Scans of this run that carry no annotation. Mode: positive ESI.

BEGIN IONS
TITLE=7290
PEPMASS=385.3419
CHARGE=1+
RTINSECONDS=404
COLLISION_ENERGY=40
55.055 9
57.070 3
67.055 9
69.070 7
70.066 3
72.081 68
79.055 5
81.070 14
81.110 3
83.086 3
91.055 4
93.070 8
95.086 15
107.086 5
109.102 5
119.086 6
121.101 7
135.117 5
208.097 3
214.130 10
214.156 45
300.959 14
335.190 5
350.305 57
351.311 5
367.332 72
368.170 6
368.337 5
385.347 100
END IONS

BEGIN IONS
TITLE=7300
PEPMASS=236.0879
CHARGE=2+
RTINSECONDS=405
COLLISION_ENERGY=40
53.274 6
56.966 6
62.412 5
72.081 7
73.047 30
80.483 5
86.097 24
87.100 8
90.977 14
91.058 15
107.053 12
107.086 22
109.416 5
121.101 6
135.081 30
153.056 5
161.080 6
163.039 13
169.052 9
177.127 5
207.033 6
207.068 9
214.149 6
214.175 5
214.202 17
214.223 29
214.244 21
214.269 10
214.292 5
217.534 9
217.567 16
219.138 5
221.130 10
223.064 100
225.080 11
300.957 12
END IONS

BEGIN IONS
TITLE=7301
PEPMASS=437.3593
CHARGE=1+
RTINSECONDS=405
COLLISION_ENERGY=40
300.963 79
303.120 100
END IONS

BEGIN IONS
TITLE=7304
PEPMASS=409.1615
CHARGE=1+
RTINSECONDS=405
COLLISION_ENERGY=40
72.082 1
81.071 1
86.097 1
90.977 1
215.825 2
215.852 2
289.105 1
300.967 1
317.178 1
320.294 1
377.228 1
409.162 100
END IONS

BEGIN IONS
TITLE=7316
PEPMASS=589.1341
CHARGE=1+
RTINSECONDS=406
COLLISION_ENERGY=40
57.071 3
64.978 12
79.068 3
81.071 3
124.991 3
143.002 3
166.963 8
192.979 32
210.990 4
216.206 14
216.232 12
300.973 7
352.940 3
377.170 13
521.146 100
521.211 3
522.149 6
589.128 4
END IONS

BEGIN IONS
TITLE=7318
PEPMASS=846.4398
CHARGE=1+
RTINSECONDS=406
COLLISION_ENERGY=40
119.085 71
149.837 50
300.974 100
407.011 51
465.569 52
482.062 49
END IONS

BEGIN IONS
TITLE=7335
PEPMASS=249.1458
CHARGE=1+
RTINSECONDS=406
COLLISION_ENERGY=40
67.055 3
79.055 7
81.070 6
84.960 5
86.097 5
91.054 3
93.070 2
95.085 5
98.096 3
98.976 3
105.070 2
107.049 8
107.085 3
119.086 4
121.102 3
121.115 2
133.101 5
147.117 3
156.890 3
160.076 3
217.176 8
217.216 3
220.906 6
231.138 4
233.154 5
235.083 3
249.147 100
END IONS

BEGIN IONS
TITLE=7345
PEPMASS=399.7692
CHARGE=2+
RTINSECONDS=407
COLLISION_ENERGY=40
56.965 23
57.070 6
71.073 11
71.952 5
86.097 60
98.984 6
109.101 6
119.085 7
125.000 24
163.015 25
180.957 5
184.073 12
216.025 37
300.943 6
300.978 7
313.206 20
319.195 23
320.198 18
321.172 5
321.209 56
322.211 10
331.215 6
337.204 16
338.204 14
339.220 100
340.223 19
353.234 7
354.232 5
367.179 7
385.188 7
419.253 6
478.258 6
478.329 96
479.331 41
480.331 6
504.339 8
END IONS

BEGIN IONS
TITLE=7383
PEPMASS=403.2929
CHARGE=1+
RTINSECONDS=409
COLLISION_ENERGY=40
90.977 1
218.045 2
300.960 1
361.106 1
371.214 1
385.284 1
403.293 100
END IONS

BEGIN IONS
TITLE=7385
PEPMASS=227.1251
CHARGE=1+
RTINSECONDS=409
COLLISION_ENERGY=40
56.966 1
84.960 1
90.977 100
107.086 2
135.081 2
158.964 19
227.122 17
END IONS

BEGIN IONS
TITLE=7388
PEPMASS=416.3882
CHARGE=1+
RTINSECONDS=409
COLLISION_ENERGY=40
91.055 4
92.058 1
117.070 1
119.086 100
120.089 59
121.093 2
133.065 1
215.206 1
416.389 14
END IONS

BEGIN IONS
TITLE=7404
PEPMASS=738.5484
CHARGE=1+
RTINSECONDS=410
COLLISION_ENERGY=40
82.057 3
82.063 2
177.928 1
181.234 1
184.072 1
226.987 1
300.946 1
300.978 1
312.283 1
425.502 1
440.920 1
484.324 3
576.494 1
738.549 100
END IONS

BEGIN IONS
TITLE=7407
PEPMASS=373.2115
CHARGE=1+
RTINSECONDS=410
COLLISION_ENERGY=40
56.965 1
62.983 2
64.978 2
73.047 11
90.977 2
91.058 8
91.063 1
287.008 3
300.978 4
319.222 2
337.235 100
337.276 2
338.237 6
341.140 2
341.208 5
356.292 3
357.009 4
357.062 4
359.029 9
END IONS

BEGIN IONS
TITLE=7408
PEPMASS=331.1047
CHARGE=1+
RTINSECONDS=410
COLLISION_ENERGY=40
62.982 1
64.978 5
71.086 1
113.016 1
124.938 54
168.074 1
194.935 1
210.923 1
255.187 1
262.921 2
299.162 1
300.961 3
301.176 1
313.176 2
331.105 100
END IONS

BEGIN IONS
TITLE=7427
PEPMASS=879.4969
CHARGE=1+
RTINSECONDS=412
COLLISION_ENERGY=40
67.055 1
124.938 5
142.948 3
265.010 2
268.980 6
283.020 6
286.990 100
287.992 1
300.939 1
300.979 2
301.209 1
305.001 5
437.203 3
461.206 5
619.467 1
879.497 40
END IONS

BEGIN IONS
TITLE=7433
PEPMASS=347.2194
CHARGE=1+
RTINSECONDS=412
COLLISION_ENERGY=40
56.965 2
64.978 2
80.949 10
84.960 2
90.976 2
120.081 2
121.100 2
147.082 2
148.982 2
170.021 5
182.099 2
183.092 5
185.045 2
205.920 2
278.893 4
300.955 4
302.285 4
303.192 2
315.156 4
315.192 12
330.279 15
333.185 2
347.219 100
END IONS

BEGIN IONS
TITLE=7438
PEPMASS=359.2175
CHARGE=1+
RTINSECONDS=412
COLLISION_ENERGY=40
56.966 1
62.982 1
73.047 1
90.977 1
218.169 2
218.194 1
300.977 1
313.205 1
323.268 1
327.187 1
331.215 1
341.208 1
344.975 1
345.195 1
359.217 100
END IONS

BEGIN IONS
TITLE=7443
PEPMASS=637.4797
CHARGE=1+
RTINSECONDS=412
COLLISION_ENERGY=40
95.086 3
161.194 3
300.952 9
302.853 3
637.482 100
END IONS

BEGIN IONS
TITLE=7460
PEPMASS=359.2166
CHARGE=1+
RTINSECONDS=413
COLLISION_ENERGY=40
215.260 2
300.968 1
313.205 1
359.216 100
END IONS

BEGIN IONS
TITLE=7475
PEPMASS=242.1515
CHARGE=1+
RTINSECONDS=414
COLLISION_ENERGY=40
56.965 2
58.066 2
61.973 1
67.055 2
69.070 1
75.026 5
81.071 2
88.076 3
89.036 1
91.054 3
93.037 3
106.951 3
107.086 4
109.052 2
115.869 2
131.085 2
135.080 4
161.133 2
169.052 3
173.133 3
212.237 2
227.083 2
229.075 4
230.001 3
242.152 100
END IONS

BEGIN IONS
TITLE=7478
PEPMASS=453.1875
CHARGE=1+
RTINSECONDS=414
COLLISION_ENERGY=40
107.086 18
135.079 18
146.841 18
214.041 21
214.076 100
214.111 26
300.962 42
439.184 21
END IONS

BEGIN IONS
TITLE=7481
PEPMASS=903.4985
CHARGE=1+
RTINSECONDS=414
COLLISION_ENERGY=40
124.938 7
142.948 4
215.764 17
268.980 6
286.990 100
300.978 4
305.000 4
323.754 2
461.205 8
514.918 2
623.251 2
903.494 41
END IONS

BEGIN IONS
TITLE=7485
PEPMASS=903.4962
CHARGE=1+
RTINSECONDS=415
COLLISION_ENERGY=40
124.937 6
138.024 1
142.948 3
268.979 6
286.990 100
287.993 2
300.954 3
300.987 2
305.000 5
431.493 2
461.204 10
610.634 2
687.877 2
870.044 2
903.494 42
END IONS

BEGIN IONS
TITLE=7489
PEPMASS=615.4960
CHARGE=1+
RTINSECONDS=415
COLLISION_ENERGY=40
81.070 4
277.872 3
300.948 6
301.007 4
306.085 3
448.711 4
615.493 100
END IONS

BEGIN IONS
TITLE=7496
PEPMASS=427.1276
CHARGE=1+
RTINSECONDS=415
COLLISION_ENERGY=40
55.055 2
69.070 2
81.070 3
83.086 1
90.977 3
93.070 2
95.086 2
105.070 3
107.086 1
109.102 2
121.064 1
123.044 1
128.124 1
148.112 1
214.103 22
233.920 1
241.112 2
249.113 2
260.200 2
300.947 4
359.217 100
360.219 3
369.198 2
377.215 2
427.127 61
END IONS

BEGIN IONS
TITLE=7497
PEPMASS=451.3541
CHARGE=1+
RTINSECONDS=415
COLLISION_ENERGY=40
64.978 16
183.962 7
215.183 77
238.215 7
295.237 7
300.973 17
375.736 8
419.180 12
433.345 37
451.356 100
END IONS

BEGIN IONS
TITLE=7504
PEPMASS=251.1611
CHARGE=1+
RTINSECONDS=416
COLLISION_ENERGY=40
215.343 100
END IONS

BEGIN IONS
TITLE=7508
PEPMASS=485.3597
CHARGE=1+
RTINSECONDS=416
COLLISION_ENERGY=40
53.900 4
53.922 2
53.927 4
64.978 5
73.051 3
109.065 5
130.946 3
131.952 3
209.883 3
213.894 4
300.957 23
359.218 18
485.357 100
END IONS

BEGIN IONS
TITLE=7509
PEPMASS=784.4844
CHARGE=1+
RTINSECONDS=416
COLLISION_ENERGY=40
55.055 1
57.071 2
60.082 5
67.055 1
71.074 2
71.086 1
86.097 27
87.100 1
95.086 2
98.984 2
104.107 1
124.938 17
125.000 18
142.948 4
146.982 10
148.985 1
184.073 100
185.078 2
198.976 2
300.936 2
300.978 5
391.068 1
430.208 2
448.223 1
461.204 37
462.206 3
479.215 1
601.510 3
699.057 1
710.099 2
725.503 6
END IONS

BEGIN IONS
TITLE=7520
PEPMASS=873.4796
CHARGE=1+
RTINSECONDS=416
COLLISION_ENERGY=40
67.055 11
93.069 8
110.903 8
118.921 9
136.931 87
154.942 74
172.952 38
191.810 10
196.953 12
280.974 12
298.984 38
300.946 26
300.986 16
316.995 28
319.194 21
337.205 17
416.078 9
537.325 9
567.513 11
873.478 100
END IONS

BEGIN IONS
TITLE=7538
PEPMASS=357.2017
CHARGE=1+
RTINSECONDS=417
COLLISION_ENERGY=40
62.982 1
73.048 6
81.070 1
90.977 28
91.058 6
220.935 16
229.079 1
229.119 1
245.112 1
247.092 1
286.010 1
287.007 2
288.922 17
289.925 1
300.949 1
317.206 1
339.190 5
357.201 100
END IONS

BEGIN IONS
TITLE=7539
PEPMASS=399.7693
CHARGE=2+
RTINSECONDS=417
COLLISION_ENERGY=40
56.965 25
57.070 7
62.364 4
71.073 12
81.070 5
86.097 64
95.086 5
98.985 4
119.085 3
125.000 20
128.986 4
163.015 26
180.958 3
181.025 4
184.073 7
217.789 6
217.815 16
300.977 3
313.205 17
319.194 23
320.197 18
321.210 70
322.214 11
331.215 4
337.204 18
338.209 13
339.220 97
340.224 18
353.235 10
354.230 8
357.230 4
419.252 7
478.328 100
479.332 37
480.333 7
504.342 8
END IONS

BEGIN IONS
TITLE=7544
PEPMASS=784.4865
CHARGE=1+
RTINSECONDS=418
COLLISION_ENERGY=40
55.055 1
60.081 4
69.070 1
71.074 3
86.097 24
95.086 1
98.984 2
104.107 2
124.938 19
125.000 19
142.948 4
146.982 8
157.151 1
176.993 1
184.073 100
198.976 1
288.809 1
300.959 4
430.211 2
461.130 1
461.204 41
462.207 3
601.505 3
710.301 1
724.493 1
725.499 5
END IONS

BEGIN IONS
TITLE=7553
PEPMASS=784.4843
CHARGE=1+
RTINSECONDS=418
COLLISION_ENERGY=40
55.055 1
57.070 1
60.082 4
71.073 3
81.070 1
86.097 24
87.100 1
98.984 2
104.107 1
124.938 16
125.000 16
142.948 4
146.982 9
184.073 100
198.975 2
207.997 1
213.751 6
213.778 9
300.958 4
430.207 2
459.188 1
461.204 36
462.207 2
479.214 1
601.505 3
725.503 5
END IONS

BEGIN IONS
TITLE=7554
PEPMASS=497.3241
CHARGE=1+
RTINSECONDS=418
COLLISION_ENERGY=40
51.994 2
64.978 2
90.977 4
95.086 2
104.107 2
156.954 4
184.074 4
292.931 2
300.973 6
374.761 2
383.424 2
479.321 2
497.330 100
END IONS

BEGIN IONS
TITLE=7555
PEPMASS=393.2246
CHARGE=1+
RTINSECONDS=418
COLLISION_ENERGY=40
55.054 2
64.978 5
81.070 3
300.969 4
324.891 4
333.885 2
356.263 2
361.233 6
375.214 4
377.759 7
393.220 100
END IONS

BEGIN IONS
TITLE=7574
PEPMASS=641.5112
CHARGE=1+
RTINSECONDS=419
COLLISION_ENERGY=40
300.948 5
300.981 6
641.509 100
END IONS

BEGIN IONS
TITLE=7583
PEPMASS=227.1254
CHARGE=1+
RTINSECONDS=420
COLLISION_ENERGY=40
84.960 1
90.977 100
158.964 19
217.843 2
END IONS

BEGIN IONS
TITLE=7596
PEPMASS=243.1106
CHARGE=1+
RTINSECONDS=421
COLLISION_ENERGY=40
57.071 4
106.951 3
187.094 3
229.074 7
243.110 100
END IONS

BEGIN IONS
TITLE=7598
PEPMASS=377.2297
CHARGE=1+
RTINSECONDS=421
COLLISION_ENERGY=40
56.965 4
57.070 2
64.978 2
69.070 2
81.070 1
83.086 1
98.975 4
107.084 1
158.995 2
232.928 3
250.940 1
283.194 2
291.154 1
300.981 4
328.136 1
358.420 2
359.216 2
377.226 100
END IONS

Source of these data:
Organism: Triticum aestivum
MS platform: Thermo Q Exactive HF-X Orbitrap
Strain: Zhengmai 7698
Extract: 80% methanol
Method: positive polarity, C18
Material: grain
Sample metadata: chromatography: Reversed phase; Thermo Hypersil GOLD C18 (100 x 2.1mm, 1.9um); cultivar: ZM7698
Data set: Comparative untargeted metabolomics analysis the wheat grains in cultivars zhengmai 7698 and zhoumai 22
